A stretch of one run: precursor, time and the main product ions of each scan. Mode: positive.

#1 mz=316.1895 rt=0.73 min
215.1407:100 216.1420:23 153.1026:16 70.0654:13 214.1307:13 110.0734:11 84.0411:10 203.1021:10 253.0607:9 217.1200:9 162.1062:8 129.1015:8 145.0580:8 160.0594:8 286.1129:8 167.1275:8 155.0827:7 225.0874:7 72.0830:7 86.0986:7 199.1157:7 224.1893:7 289.1073:7 206.0743:6 169.1208:6 148.0442:6 171.1178:5 201.1265:5

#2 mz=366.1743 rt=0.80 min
203.1001:100 136.0710:29 366.1738:15 91.0531:13 110.0667:13 178.0287:12 205.1054:12 81.0472:12 167.0698:11 70.0648:9 106.0515:9 178.1393:9 208.1382:9 159.0851:9 181.1037:9 221.1076:9 234.1411:9 267.1073:9 190.1347:9 183.1165:8 191.0852:8 204.1116:8 233.1337:8 237.1215:8 231.1040:7 318.1212:7 188.9675:6 213.0314:6

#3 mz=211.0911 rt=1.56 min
168.0668:100 183.0910:54 196.0621:53 169.0694:16 197.0609:15 185.0708:12 154.0681:12 156.0604:11 193.0786:10 115.0570:9 182.0879:8 148.0517:7 153.0728:7 170.0737:7 181.0777:7

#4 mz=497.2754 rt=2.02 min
230.1128:100 155.0802:49 213.0869:18 215.1339:14 127.0841:13 231.1193:13 244.1623:13 258.1060:11 70.0628:10 484.2932:10 395.1086:10 167.1144:9 72.0831:9 232.1104:9 309.1253:9 391.2535:9 181.1041:8 152.1442:8 250.1246:8 157.1298:7 187.0888:7 308.0839:7 337.2387:7 471.2800:7 495.1547:7 318.1334:7 401.2137:7 200.1428:7

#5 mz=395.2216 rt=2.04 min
266.1253:100 217.1189:63 110.0727:45 249.1018:42 245.1142:36 314.1751:29 155.0921:27 156.1010:23 363.1927:20 199.1163:18 86.0930:18 211.1408:18 221.1093:18 120.0792:17 182.1007:17 300.1556:17 196.0965:16 183.1535:15 137.9841:14 223.1414:14 235.1266:14 283.1564:13 70.0651:13 288.1769:13 84.0439:12 233.1013:12 189.1172:11 339.2167:11

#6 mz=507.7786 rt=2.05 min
314.1694:100 217.1199:93 474.2132:46 363.1821:38 345.1656:38 266.1288:34 213.1270:33 491.2378:32 315.1797:30 208.1089:27 155.0921:23 209.0932:23 346.1493:23 199.1095:21 246.1263:20 249.1010:20 233.1262:20 328.1853:20 183.1516:16 201.1272:16 70.0649:15 237.1250:15 191.0815:15 181.1004:14 473.2153:14 136.0666:14 198.1281:14 342.6697:14

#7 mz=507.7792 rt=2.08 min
217.1192:100 314.1729:65 363.1775:42 474.2096:34 266.1272:32 346.1544:26 237.1161:26 345.1666:18 181.0973:17 110.0712:17 155.0928:17 209.0953:16 475.2139:15 491.2423:14 446.2070:13 473.2286:13 208.1081:13 364.1807:13 235.1213:12 191.0828:12 218.1231:11 300.1522:11 315.1762:11 296.1617:10 328.6929:10 339.2064:10 246.1209:10 302.1577:9

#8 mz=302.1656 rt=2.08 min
233.1299:100 244.1330:63 197.1305:61 169.1349:47 136.0775:45 130.0535:44 70.0660:43 227.1070:40 147.0747:40 72.0790:34 137.0724:26 261.1277:24 215.1122:19 234.1270:18 98.0657:17 84.0464:16 86.0931:14 119.0505:13 219.0755:13 241.1344:12 153.1369:12 189.0210:12 167.1105:11 179.1113:11 187.1154:11 209.1152:11 228.1067:11 220.0912:11

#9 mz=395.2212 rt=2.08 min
217.1198:100 266.1270:90 155.0921:57 110.0717:56 249.0993:32 245.1156:19 183.1460:18 208.1065:18 244.1300:14 267.1265:13 345.1549:13 207.1241:13 166.0713:13 120.0784:12 339.2015:12 363.1774:12 70.0659:11 221.1062:11 248.1197:11 141.1167:10 346.1629:10 281.2508:10 317.1685:9 151.1242:9 202.0959:9 169.1035:9 209.0936:9 69.0794:8

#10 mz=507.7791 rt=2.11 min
217.1192:100 314.1740:56 266.1239:36 363.1773:30 474.2115:30 345.1664:28 328.1760:20 346.1542:20 191.0862:20 235.1197:20 110.0717:19 237.1152:17 446.2172:17 155.0950:16 473.2208:16 475.2151:15 218.1222:14 491.2349:13 300.1487:13 181.0986:13 246.1225:10 209.0948:10 327.1595:9 226.1166:9 70.0646:9 199.1070:9 249.0945:9 315.1751:7

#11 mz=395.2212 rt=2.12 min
266.1274:100 155.0903:83 110.0721:57 249.0971:56 217.1211:50 245.1115:27 248.1171:26 181.0972:24 328.1367:24 238.1272:23 199.1027:21 267.1295:16 363.1725:16 183.1431:16 250.1086:16 221.1168:15 314.1633:14 144.0928:13 285.1013:13 120.0749:13 166.0742:12 123.0688:12 311.1351:12 346.1714:11 209.0873:11 226.1157:11 176.1013:11 244.1681:11

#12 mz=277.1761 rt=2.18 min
70.0676:100 183.1503:91 169.1369:61 211.1433:51 244.1298:32 86.0967:31 126.0568:21 84.0415:21 98.0598:20 227.0974:18 130.0555:15 194.1306:15 212.1549:13 250.1555:13 116.0856:12 170.1369:12 181.1284:12 147.0755:12 102.0536:11 180.1194:11 183.0543:10 173.1309:10 184.1560:10 148.0837:9 100.0736:9 153.1448:9 264.1996:9 125.0711:8

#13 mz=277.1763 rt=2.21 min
183.1493:100 211.1446:81 169.1334:62 147.0757:43 70.0661:42 130.0524:39 84.0425:28 197.1321:26 86.0992:25 244.1293:25 264.2107:17 227.1056:16 98.0602:16 184.1564:15 137.0671:13 170.1397:10 151.1262:8 241.1541:8 245.1371:8 72.0833:8 165.1340:7 153.1111:7 193.1357:7 194.1230:6 265.2022:6 247.1700:5 229.1659:5 150.1228:5

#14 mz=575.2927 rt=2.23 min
428.2131:100 217.1359:96 245.1315:72 331.1642:49 226.1210:37 429.2249:36 120.0828:24 218.1367:17 234.1075:16 246.1341:13 211.1434:11 447.2635:11 176.0736:11 313.1506:10 323.1741:10 314.1398:9 115.0823:9 84.0406:8 230.1100:8 227.1086:7 266.1171:7 350.2145:7 169.1106:6 361.7730:6 522.6906:6 332.1732:6 216.0954:6 229.1559:6

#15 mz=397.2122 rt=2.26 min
229.1545:100 183.1482:24 266.1208:18 155.0947:17 143.1187:15 176.1209:11 248.1128:10 272.9846:9 227.0913:9 260.1534:9 70.0661:8 110.0761:8 187.0716:7 213.1161:7 230.1487:7 249.0940:7 139.0871:7 120.0819:7 184.1501:7 218.1799:6 239.1093:6 172.0672:6 178.0549:6 215.1324:6 328.1295:6 333.1787:6 160.0923:6 185.1672:6

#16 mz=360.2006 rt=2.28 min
229.1559:100 104.0531:17 230.1570:11 70.0660:9 183.1468:6 181.0999:4 263.1429:3 312.1932:3

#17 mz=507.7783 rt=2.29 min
217.1179:100 314.1702:81 363.1794:64 474.2180:45 328.1805:36 346.1600:34 181.0985:31 249.0979:29 245.1024:27 182.0837:24 197.1272:18 315.1746:18 266.1261:17 312.1937:17 319.6707:16 218.1141:16 86.0929:15 223.1337:14 254.1366:14 328.6792:14 208.1115:13 445.7188:13 110.0746:13 191.0729:13 473.2208:13 206.1392:13 364.1655:13 127.0656:12

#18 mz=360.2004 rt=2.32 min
229.1559:100 230.1586:14 104.0532:12 70.0651:9 181.0953:6 201.1068:6 312.1941:5 183.1480:4

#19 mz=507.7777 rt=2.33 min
217.1181:100 314.1725:40 345.1666:37 266.1262:30 363.1794:21 346.1630:19 246.1247:17 237.1215:17 474.2089:17 155.0939:16 475.2124:16 199.1074:15 191.0851:14 181.0991:14 213.1184:13 329.1598:13 476.2722:12 245.1208:12 255.1148:12 328.1699:10 392.1533:10 195.1098:10 491.2449:9 101.0706:9 315.1794:9 300.1414:9 110.0760:8 180.1106:8

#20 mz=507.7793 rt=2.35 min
217.1172:100 181.0983:54 314.1738:51 474.2099:47 328.1758:32 266.1249:30 245.1036:28 327.1532:26 255.1128:25 364.1775:22 180.1138:22 263.1345:22 473.2209:22 363.1843:21 208.1129:20 328.6848:20 155.0939:20 491.2408:20 246.1294:19 199.1088:19 169.1363:18 191.0768:18 443.2315:17 392.1572:16 346.1577:15 201.1088:15 446.2039:15 476.2516:15

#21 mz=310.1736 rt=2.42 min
244.1664:100 217.1348:60 147.1128:29 70.0666:28 120.0816:26 84.0803:24 300.1706:21 130.0872:17 226.1565:13 245.1394:12 218.1373:10 129.1053:7 227.1390:7 104.0551:7 187.1325:5 181.1032:4 246.1358:4 148.1101:4 153.1050:4 125.0724:3 135.0942:3 209.1281:3 151.0957:3

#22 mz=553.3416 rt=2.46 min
229.1576:100 212.1045:46 325.1890:20 309.1485:18 440.2517:18 211.1449:16 553.3348:12 230.1597:11 183.1491:11 343.2010:10 326.1773:9 167.0823:8 184.1098:8 267.1352:7 308.1632:6 195.0777:6 239.1414:5 213.1084:5 307.1774:5 86.0972:5 423.2259:3 441.2586:3 536.3098:3

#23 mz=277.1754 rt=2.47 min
167.0817:100 239.1384:84 212.1046:71 184.1103:63 183.1464:61 211.1398:44 263.1386:44 70.0650:42 229.1535:41 86.0951:39 195.0753:37 264.1370:29 150.0502:23 194.0938:18 152.0661:18 125.0682:14 221.1420:14 155.0677:13 166.0984:13 181.1218:12 69.0719:12 84.0765:12 68.0503:11 180.1537:11 120.0820:11 220.1474:11 178.0467:10 206.0936:10

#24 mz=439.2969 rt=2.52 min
229.1554:100 326.2095:87 183.1498:47 211.1444:35 327.2124:11 70.0659:9 230.1600:9 86.0959:7 126.0560:6 98.0595:5 184.1516:4 195.1147:4 212.1455:3

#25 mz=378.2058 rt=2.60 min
229.1568:100 120.0799:32 212.1023:27 167.0808:17 70.0654:17 183.1426:16 217.1366:16 263.1398:15 169.1361:13 230.1616:11 139.0792:10 244.1720:10 218.1417:10 193.0997:9 236.1461:9 156.0974:9 166.1075:9 203.0750:9 240.1646:9 264.1468:9 308.1507:9 122.0664:9 147.0448:8 245.1225:8 157.0578:8 181.1296:8 153.0969:8 175.0731:8

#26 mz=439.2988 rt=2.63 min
183.1500:100 211.1450:98 229.1557:15 116.0718:14 326.2079:12 184.1523:10 86.0968:7 212.1476:7 70.0656:5 324.2289:4

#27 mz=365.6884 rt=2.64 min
167.0791:100 244.1663:75 217.1283:60 70.0638:24 84.0809:23 147.1128:19 120.0857:14 152.0181:12 122.0733:10 226.1500:10 215.1209:10 245.1699:10 111.0519:9 322.6507:9 255.1492:9 209.1329:8 132.0807:7 128.1112:7 168.0844:7 214.0560:7 243.1369:7 251.1533:6 298.2060:6 252.1341:6 342.1731:6 148.1139:5 158.1138:5 205.1001:4

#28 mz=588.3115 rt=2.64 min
344.1833:100 227.1033:86 199.1067:40 245.1313:34 217.1368:24 345.1879:22 229.1265:20 247.1318:19 183.1467:15 244.1582:14 326.2050:14 263.1479:13 155.0827:12 325.2206:12 439.2895:11 491.2407:11 279.1368:10 394.2338:9 211.1449:9 284.1324:9 120.0744:9 200.1120:9 181.0558:8 144.0616:8 167.0863:8 195.1153:8 231.1035:8 260.1010:8

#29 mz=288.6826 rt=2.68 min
178.1337:100 110.0728:71 223.1560:38 179.1363:22 86.0987:22 116.0744:21 70.0664:18 206.1221:15 224.1640:13 188.0870:13 270.1953:11 248.1322:11 241.1336:10 187.0450:10 190.1350:10 251.1482:9 99.0429:8 202.1042:8 107.0847:8 161.1016:8 183.1426:8 225.1641:7 155.0829:6 268.0878:6 229.1651:5

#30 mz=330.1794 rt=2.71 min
169.0979:100 270.1588:80 217.1295:71 298.1577:69 141.1029:51 120.0840:36 245.1305:34 84.0436:26 137.0686:25 227.1027:25 183.1090:23 70.0673:22 152.0937:22 170.1011:21 132.0833:17 299.1648:15 121.0871:14 118.0833:13 322.2854:13 72.0851:12 199.1135:12 103.0538:12 146.0272:12 193.1177:12 124.0890:11 138.0847:11 247.1475:11 229.1138:10

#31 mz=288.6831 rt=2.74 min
110.0720:100 178.1380:54 223.1572:49 70.0672:24 111.0790:17 179.1328:15 139.0793:15 160.0678:11 116.0702:11 251.1499:11 101.0512:9 138.0663:9 183.1514:9 201.1052:9 95.0558:8 86.0929:8 192.0826:8 202.0863:8 206.1245:8 130.0668:8 83.0624:7 181.1081:7 270.1978:7 107.0584:7 172.0752:7 224.1607:7 252.1549:7 147.0766:6

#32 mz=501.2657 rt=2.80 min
230.1134:100 155.0815:46 213.0871:44 337.2253:28 261.1233:21 183.1538:19 217.1344:18 229.0967:15 231.1170:15 302.1551:15 136.0742:15 329.1893:15 233.1285:14 301.1928:14 70.0687:14 245.1331:13 240.1718:12 184.0773:11 183.0943:9 365.2145:9 252.1387:9 318.1443:8 138.1277:8 214.0941:8 476.2468:8 390.1845:7 387.2078:7 399.2004:7

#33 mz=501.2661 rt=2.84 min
230.1143:100 155.0808:37 213.0902:33 261.1248:32 337.2225:30 252.1368:30 217.1350:27 233.1275:25 136.0751:23 183.1483:22 245.1292:19 240.1714:16 231.1190:13 301.1915:12 365.2120:11 387.2068:9 70.0656:8 127.0872:8 214.0939:8 137.0734:7 241.1752:7 269.1641:7 204.1382:7 408.1879:7 120.0783:6 329.1815:6 338.2223:6 416.2098:5

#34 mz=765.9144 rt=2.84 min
229.1568:100 155.0816:34 337.2244:21 365.2168:18 530.2987:16 230.1545:11 302.1485:11 252.1330:10 245.1301:10 594.3288:10 376.2186:9 127.0851:8 120.0804:7 284.1471:7 183.1521:6 338.2217:6 217.1289:6 399.2121:5 233.1311:5 531.2902:4 274.1521:4 371.2174:4 240.1700:4 184.1518:4 358.1635:4 484.2960:3

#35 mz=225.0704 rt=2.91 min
179.0623:100 207.0581:39 180.0588:14 197.0675:13 152.0502:12 208.0614:11 198.0746:5 153.0580:5 178.0336:5 111.0188:4 181.0715:4 142.0648:3 186.0792:3

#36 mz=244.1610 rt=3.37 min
159.0656:100 184.0726:48 175.0644:45 242.1550:35 172.0751:29 210.0927:29 176.0482:23 173.0779:22 174.0877:22 188.0751:20 190.0384:17 187.0568:16 214.1310:16 130.0668:15 158.0659:14 179.0596:14 120.0816:13 212.1070:13 209.0960:13 219.9531:13 146.0611:11 197.0794:11 162.0530:11

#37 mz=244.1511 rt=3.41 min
172.0782:100 159.0677:89 158.0621:66 176.0740:45 162.0533:43 116.0510:42 212.1110:36 184.0745:34 237.0338:34 146.0651:32 186.0839:27 175.0634:27 117.0695:24 188.0666:23 213.1157:21 156.0804:20 189.0820:20 187.0889:19 214.0753:19 160.0745:18 147.0727:17 217.1171:16 185.0803:15 198.0921:15 210.0745:15 226.1219:15 144.0314:14 196.0739:14

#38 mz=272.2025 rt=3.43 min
272.2015:100 270.1860:78 159.0679:55 184.0751:45 172.0742:37 185.0815:21 130.0668:15 186.0880:14 158.0612:12 175.0647:11 143.0995:8 168.0767:8 199.0890:8 187.0799:7 198.0974:7 176.0952:7 228.0428:7 144.0695:6 169.0864:6 174.0923:6 226.1194:6 147.0688:6 200.1024:5 189.0730:5 229.1414:5 256.1790:5 214.1217:4 160.0677:4

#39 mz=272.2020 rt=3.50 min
272.2017:100 270.1858:39 172.0764:31 159.0666:30 185.0823:22 184.0753:16 186.0940:11 160.0737:7 175.0631:7 198.0922:6 145.0353:5 188.0730:5 195.1071:4 207.0551:4 168.0770:4 161.0776:4 180.0849:4 142.0646:3 173.0802:3 201.1271:3 185.9833:3 146.0658:3 199.1030:3 234.0112:3 256.1692:3 196.0788:3 163.0576:3 177.0356:3

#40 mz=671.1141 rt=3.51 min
347.0496:100 348.0543:22 344.0988:16 246.0001:12 146.0196:11 210.0561:10 419.0011:9 372.1393:9 315.1731:7 399.2247:7 276.1637:6 351.2061:6 458.1851:6 427.1429:6 303.0588:5 424.1314:5 652.2709:5 359.1707:5 411.1702:5 246.9994:5 412.0237:5

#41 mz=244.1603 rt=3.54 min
159.0683:100 172.0786:41 175.0610:38 160.0716:37 158.0573:34 184.0713:33 174.0535:30 173.0775:19 183.0688:16 210.0643:15 156.0842:15 130.0719:14 242.1538:14 120.0812:14 203.0926:13 147.0790:12 176.0692:12 145.0520:12 167.0778:11 170.0903:11 185.0848:11 153.0649:10 194.0658:10 177.0432:9 198.1046:9 186.0572:8 199.1153:7

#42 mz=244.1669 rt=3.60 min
244.1707:100 159.0687:57 175.0629:27 184.0755:17 172.0777:15 146.0616:12 185.0798:12 176.0682:12 174.0553:9 186.0807:8 147.0702:6 242.1496:5 168.0818:5 160.0641:4 200.0973:4 92.0595:4 112.0820:3 118.0644:3 149.1242:3 212.1114:3 130.0629:3 162.0494:3 240.1445:3 188.0695:3 201.1175:3 170.0657:2 177.0506:2 227.0905:2

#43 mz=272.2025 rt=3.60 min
272.2007:100 270.1854:45 184.0767:43 172.0774:30 159.0661:24 185.0819:21 175.0619:10 173.0833:7 198.0883:6 186.0911:6 160.0732:5 145.0503:4 168.1029:4 189.0727:4 174.0707:3 170.0537:3 223.1311:3 252.0735:3 169.0945:3 183.0620:3 268.7768:3 158.1879:2 181.0951:2 199.1018:2 208.0710:2 256.1378:2 146.0577:2 161.0721:2

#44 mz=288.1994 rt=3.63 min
288.1962:100 286.1826:40 159.0671:25 270.1869:21 198.0915:16 146.0582:12 184.0761:12 186.0878:12 162.0537:12 175.0632:12 272.1675:9 160.0729:8 185.0846:7 199.0918:7 176.0608:6 183.0629:5 172.0779:5 271.1865:5 207.2561:5 200.0739:4 212.1120:4 171.0694:4 268.1677:4 240.1343:4 158.0552:4 117.0690:3 133.0566:3 190.0818:3

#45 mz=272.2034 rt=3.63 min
272.2015:100 270.1876:59 184.0729:53 159.0682:47 172.0757:24 185.0778:20 160.0747:11 168.0858:11 186.0915:9 173.0813:9 198.0913:7 175.0617:7 170.0571:5 182.0569:4 199.0974:4 147.0634:4 91.0530:4 230.1841:4 187.0881:3 174.0596:3 146.0652:3 188.0793:3 148.0440:3 189.0725:3 201.0449:3 212.1053:3 145.0731:3 215.1015:3

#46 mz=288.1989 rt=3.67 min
288.1970:100 286.1827:43 159.0659:36 175.0622:30 270.1837:29 184.0724:29 198.0899:27 172.0773:20 186.0651:13 158.0603:11 185.0768:10 162.0565:10 268.1708:9 271.1848:9 145.0486:8 176.0694:7 183.0686:7 202.0890:6 174.0560:6 212.1082:6 160.0715:5 188.0711:5 190.0907:5 173.0778:4 156.0773:4 199.0857:4 168.0764:4 187.0946:4

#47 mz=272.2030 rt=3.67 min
272.2004:100 270.1849:72 159.0664:45 184.0772:41 172.0751:32 185.0773:22 160.0738:12 175.0634:11 168.0822:6 189.0726:6 186.0903:5 177.0366:4 187.0970:4 198.0907:4 188.0748:4 156.0844:4 170.0573:4 174.0728:4 214.1210:4 226.1212:3 145.0579:3 164.0026:3 202.1130:3 212.0741:3 228.1386:3 169.0861:3 197.0880:3 147.0685:3

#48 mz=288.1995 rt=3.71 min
288.1964:100 286.1828:36 159.0662:28 175.0610:23 270.1830:23 198.0914:20 184.0699:17 185.0818:16 130.0666:11 212.1021:10 271.1902:10 146.0603:10 183.0639:9 188.0725:9 186.0715:7 240.1375:7 156.0765:6 172.0808:6 199.0954:6 158.0605:6 214.1155:6 268.1647:5 226.1251:5 176.0668:5 277.2125:4 187.0750:4 162.0575:4 174.0508:4

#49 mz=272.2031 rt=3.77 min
272.2021:100 184.0748:39 270.1857:38 159.0681:37 185.0822:22 172.0780:18 186.0874:12 173.0836:9 160.0731:9 198.0923:6 175.0641:5 168.0828:4 130.0667:4 188.0720:4 200.1030:3 146.0578:3 123.1133:2 199.0987:2 116.0439:2 180.0766:2 226.1544:2 169.0852:2 170.0575:1 217.0791:1 161.0727:1 174.0066:1 181.0952:1

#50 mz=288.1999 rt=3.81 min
288.1960:100 270.1853:78 159.0675:47 286.1807:47 184.0760:41 172.0746:27 198.0911:23 271.1880:23 175.0622:15 158.0636:12 186.0861:11 160.0739:10 146.0580:9 185.0793:8 188.0683:7 202.0835:7 162.0555:7 212.1102:6 183.0672:6 199.0972:6 171.0647:5 176.0696:5 81.0703:4 174.0590:4 144.0388:4 116.0576:4 130.0662:3 187.0892:3

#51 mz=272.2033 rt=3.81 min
272.2001:100 270.1841:46 184.0737:35 159.0675:35 172.0754:32 185.0816:21 175.0590:9 198.0939:7 173.0822:7 186.0880:5 160.0699:5 229.1606:4 168.0799:4 158.0550:3 169.0849:2 214.1215:2 199.0916:2 143.0917:2 178.0433:2 94.0640:2 188.0750:2 216.1222:2 147.0713:2 91.0532:2 192.0646:1 130.0739:1

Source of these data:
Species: Pseudomonas aeruginosa
MS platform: microTOF LC
Preparation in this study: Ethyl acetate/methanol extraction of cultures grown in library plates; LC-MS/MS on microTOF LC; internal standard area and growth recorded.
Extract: ethyl acetate/methanol
Genotype: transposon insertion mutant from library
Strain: PA14
Title: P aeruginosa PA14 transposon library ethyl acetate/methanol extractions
